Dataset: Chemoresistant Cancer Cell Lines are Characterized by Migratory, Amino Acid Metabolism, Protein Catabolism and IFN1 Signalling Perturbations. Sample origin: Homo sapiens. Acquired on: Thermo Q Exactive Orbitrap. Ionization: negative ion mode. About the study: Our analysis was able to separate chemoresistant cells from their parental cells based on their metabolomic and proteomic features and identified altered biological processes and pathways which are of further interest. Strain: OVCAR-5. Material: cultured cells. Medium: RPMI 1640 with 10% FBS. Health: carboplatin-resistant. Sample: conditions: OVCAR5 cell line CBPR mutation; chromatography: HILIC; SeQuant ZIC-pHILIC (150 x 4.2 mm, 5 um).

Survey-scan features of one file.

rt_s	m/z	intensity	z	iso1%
829	278.9696	7.9e5	-	-
829	280.9674	5.2e5	-	-
829	438.1740	3.6e5	-	-
829	254.9882	3.1e5	-	-
830	226.0481	4.2e5	-	-
831	320.0999	4.1e5	-	-
831	424.0597	3.9e5	-	-
831	307.8666	3.8e5	-	-
831	305.8690	2.8e5	-	-
832	203.0535	2.6e6	1	8
832	238.7562	9.0e5	-	-
832	307.1142	3.9e5	-	-
832	217.0481	3.0e5	-	-
833	330.6619	7.8e5	-	-
833	340.0772	7.1e5	-	-
833	243.0458	7.1e5	-	-
833	244.0685	3.0e5	-	-
833	168.0429	2.3e5	-	-
834	332.6596	7.6e5	-	-
834	334.6574	4.6e5	-	-
834	161.8843	2.4e5	-	-
834	276.7135	2.2e5	-	-
835	212.7999	1.4e6	-	-
835	218.7928	3.5e5	-	-
836	214.7976	1.9e6	-	-
836	216.7951	1.1e6	-	-
836	309.0177	3.0e5	-	-
836	182.0584	2.7e5	-	-
841	159.8866	3.3e5	-	-
842	94.9804	2.1e6	-	-
844	506.8311	6.5e5	-	-
844	367.8810	6.3e5	-	-
845	400.8672	2.2e6	-	-
845	612.7951	7.0e5	-	-
845	283.0682	4.7e5	-	-
846	339.0862	6.5e5	-	-
847	218.0667	8.0e5	-	-
847	824.7247	4.7e5	-	-
847	205.8116	2.9e5	-	-
847	211.0010	2.6e5	-	-
847	389.8768	2.6e5	-	-
847	347.8852	8.4e5	-	-
847	440.8595	6.3e5	-	-
848	304.0468	8.6e5	1	14
848	484.8498	4.4e5	-	-
848	378.8854	4.0e5	-	-
848	134.8758	2.2e5	-	-
850	176.8170	2.5e5	-	-
852	205.8667	2.7e5	-	-
852	546.8237	2.6e5	-	-
853	447.9429	4.2e5	-	-
853	115.0035	3.3e5	-	-
853	553.9104	2.8e5	-	-
854	341.9777	5.9e5	-	-
854	283.0900	5.2e5	-	-
854	168.0275	3.7e5	-	-
854	429.9185	3.5e5	-	-
854	363.9609	2.6e5	-	-
855	303.7649	1.3e6	-	-
855	301.7669	8.8e5	-	-
855	305.7628	8.5e5	-	-
855	192.0253	6.8e5	-	-
855	190.0093	5.1e5	-	-
855	307.7606	2.6e5	-	-
856	214.0330	2.5e6	-	-
856	165.0401	9.2e5	-	-
856	218.8279	4.4e5	-	-
856	236.0148	3.3e5	-	-
856	431.9172	3.1e5	-	-
857	88.0402	2.2e6	-	-
857	334.8956	2.0e6	-	-
857	440.8862	2.6e5	-	-
857	310.1130	2.4e6	1	15
857	140.9779	2.0e6	-	-
857	254.0255	1.2e6	-	-
857	312.9138	1.1e6	-	-
857	131.0348	8.0e5	-	-
857	228.9564	5.0e5	-	-
857	150.0169	4.2e5	-	-
857	257.9968	3.6e5	-	-
857	231.0618	3.6e5	-	-
857	276.0072	3.4e5	-	-
857	469.9304	2.7e5	-	-
858	272.9214	1.3e6	-	-
858	242.0516	4.3e5	-	-
858	356.9035	4.2e5	-	-
859	366.1083	6.6e5	-	-
859	268.9239	5.7e5	-	-
859	305.0826	3.2e5	-	-
860	381.9837	4.4e5	-	-
860	250.9393	4.3e5	-	-
860	363.9726	3.7e5	-	-
860	307.0020	2.9e5	-	-
860	330.9632	2.7e5	-	-
860	290.9449	2.4e5	-	-
861	188.0561	1.7e6	-	-
861	298.0009	1.6e6	-	-
861	359.1189	1.4e6	1	14
861	283.1007	5.7e5	-	-
861	320.0088	5.0e5	-	-
861	447.9536	4.2e5	-	-
861	425.9710	2.7e5	-	-
861	219.0480	2.7e5	-	-
861	242.0759	2.4e5	-	-
861	218.9496	2.2e5	-	-
862	214.0442	2.6e6	-	-
862	94.9804	2.1e6	-	-
862	143.0348	1.4e6	-	-
862	247.0392	1.2e6	-	-
862	488.3081	1.1e6	-	-
862	283.1149	9.2e5	-	-
862	145.9834	7.7e5	-	-
862	341.9912	4.8e5	-	-
862	224.0648	4.6e5	-	-
862	149.0451	4.6e5	-	-
862	224.9989	4.0e5	-	-
862	305.0968	3.4e5	-	-
862	223.0195	3.4e5	-	-
862	206.9885	3.4e5	-	-
862	96.9880	2.9e5	-	-
863	101.0242	1.7e6	-	-
863	236.0261	1.2e6	-	-
863	332.1081	8.8e5	-	-
863	263.0382	6.6e5	-	-
863	125.9931	3.9e5	-	-
863	170.0543	3.6e5	-	-
863	171.0273	2.6e5	-	-
863	459.1275	2.4e5	-	-
863	234.0467	2.3e5	-	-
864	119.0348	2.1e6	-	-
864	153.0166	2.0e6	-	-
864	203.0170	6.9e5	-	-
864	381.1006	5.5e5	-	-
864	456.0046	3.9e5	-	-
864	354.0890	3.5e5	-	-
864	294.0681	3.4e5	-	-
864	99.0061	2.5e5	-	-
865	113.0242	2.1e6	1	8
865	310.1265	1.9e6	1	12
865	298.1139	1.3e6	-	-
865	245.0275	1.2e6	-	-
865	212.0649	1.1e6	-	-
865	142.9960	8.9e5	-	-
865	249.9951	6.6e5	-	-
865	315.9666	6.2e5	-	-
865	269.0875	3.6e5	-	-
865	285.0201	3.5e5	-	-
865	355.9588	2.9e5	-	-
865	101.9889	2.4e5	-	-
865	229.9349	2.4e5	-	-
866	92.9277	2.6e6	-	-
866	367.9893	2.4e6	1	18
866	293.9851	6.1e5	-	-
866	389.9716	5.3e5	-	-
866	211.9995	4.4e5	-	-
866	481.1092	4.2e5	-	-
866	158.0433	3.9e5	-	-
866	391.9686	3.7e5	-	-
866	390.0654	3.2e5	-	-
866	219.0343	2.9e5	-	-
866	202.0328	2.8e5	-	-
866	317.9636	2.3e5	-	-
867	210.0024	1.3e6	-	-
867	372.0218	1.1e6	-	-
867	127.0511	7.4e5	-	-
867	267.9611	5.0e5	-	-
867	168.0356	4.5e5	-	-
867	366.9899	4.2e5	-	-
867	224.9156	3.3e5	-	-
867	183.0271	3.1e5	-	-
867	247.9762	3.0e5	-	-
867	417.0776	2.8e5	-	-
867	313.1278	2.5e5	-	-
867	111.0060	2.5e5	-	-
867	286.8902	1.6e6	-	-
867	166.0387	1.2e6	-	-
867	371.9851	8.4e5	-	-
867	352.8617	7.5e5	-	-
867	188.0094	7.1e5	-	-
867	132.8763	6.0e5	-	-
867	134.8825	5.1e5	-	-
867	134.8509	5.0e5	-	-
867	245.9792	4.9e5	-	-
867	220.9182	4.0e5	-	-
867	198.9751	3.4e5	-	-
867	351.9431	3.1e5	-	-
867	152.8669	2.5e5	-	-
867	330.8803	2.4e5	-	-
868	248.8945	1.4e6	-	-
868	237.0143	1.2e6	-	-
868	508.1207	7.4e5	1	27
868	132.8569	5.6e5	-	-
868	184.4895	3.6e5	-	-
868	392.8540	3.6e5	-	-
868	245.9968	3.2e5	-	-
868	251.9176	3.1e5	-	-
868	178.9901	3.0e5	-	-
868	150.8697	2.6e5	-	-
869	116.9723	1.4e6	-	-
869	176.9933	7.6e5	-	-
